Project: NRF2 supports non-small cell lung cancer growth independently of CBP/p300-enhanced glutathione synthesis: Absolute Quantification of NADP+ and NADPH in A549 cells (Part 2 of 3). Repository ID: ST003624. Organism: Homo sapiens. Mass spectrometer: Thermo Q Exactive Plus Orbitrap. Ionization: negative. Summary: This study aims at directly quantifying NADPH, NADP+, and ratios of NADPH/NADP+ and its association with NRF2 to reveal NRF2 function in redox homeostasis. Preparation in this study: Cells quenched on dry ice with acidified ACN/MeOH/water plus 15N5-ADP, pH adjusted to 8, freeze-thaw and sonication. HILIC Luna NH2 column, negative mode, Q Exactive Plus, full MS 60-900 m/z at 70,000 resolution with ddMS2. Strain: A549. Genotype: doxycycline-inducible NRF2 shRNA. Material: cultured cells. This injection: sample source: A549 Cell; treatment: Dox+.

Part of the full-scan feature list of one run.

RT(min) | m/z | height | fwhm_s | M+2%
0.78 | 138.989 | 1.2e5 | 7 | -
0.78 | 141.040 | 9.9e4 | 2 | -
0.78 | 630.961 | 9.7e4 | 11 | -
0.78 | 337.975 | 1.4e5 | 12 | -
0.78 | 82.030 | 1.3e5 | 13 | -
0.78 | 281.108 | 1.2e5 | 4 | -
0.78 | 419.978 | 1.1e5 | 4 | -
0.78 | 383.015 | 1.0e5 | 8 | -
0.78 | 502.976 | 9.3e4 | 3 | -
0.78 | 217.017 | 8.8e4 | 7 | -
0.78 | 505.282 | 7.4e4 | 3 | -
0.79 | 568.011 | 1.1e5 | 5 | -
0.79 | 406.249 | 1.0e5 | 3 | -
0.79 | 314.969 | 8.9e4 | 3 | -
0.79 | 61.988 | 1.2e6 | 4 | -
0.79 | 104.036 | 6.5e5 | 8 | -
0.79 | 110.073 | 9.5e4 | 5 | -
0.79 | 748.958 | 7.9e4 | 5 | -
0.79 | 155.060 | 7.9e4 | 3 | -
0.80 | 127.006 | 1.9e5 | 4 | -
0.80 | 142.026 | 1.2e5 | 2 | -
0.80 | 117.002 | 1.0e5 | 6 | -
0.80 | 650.981 | 9.0e4 | 3 | -
0.80 | 634.994 | 8.6e4 | 5 | -
0.80 | 305.082 | 3.4e5 | 9 | -
0.80 | 156.998 | 2.3e5 | 3 | -
0.80 | 428.022 | 1.3e5 | 7 | -
0.80 | 239.060 | 9.2e4 | 5 | -
0.80 | 61.021 | 8.8e4 | 5 | -
0.81 | 155.066 | 4.8e5 | 8 | -
0.81 | 297.103 | 2.7e5 | 8 | -
0.81 | 584.952 | 1.6e5 | 5 | -
0.81 | 141.053 | 1.6e5 | 8 | -
0.81 | 305.037 | 1.4e5 | 4 | -
0.81 | 471.034 | 1.0e5 | 4 | -
0.81 | 446.003 | 9.8e4 | 4 | -
0.81 | 241.146 | 9.4e4 | 20 | -
0.81 | 454.271 | 7.1e4 | 2 | -
0.81 | 172.095 | 3.7e5 | 23 | -
0.81 | 289.036 | 1.4e5 | 9 | -
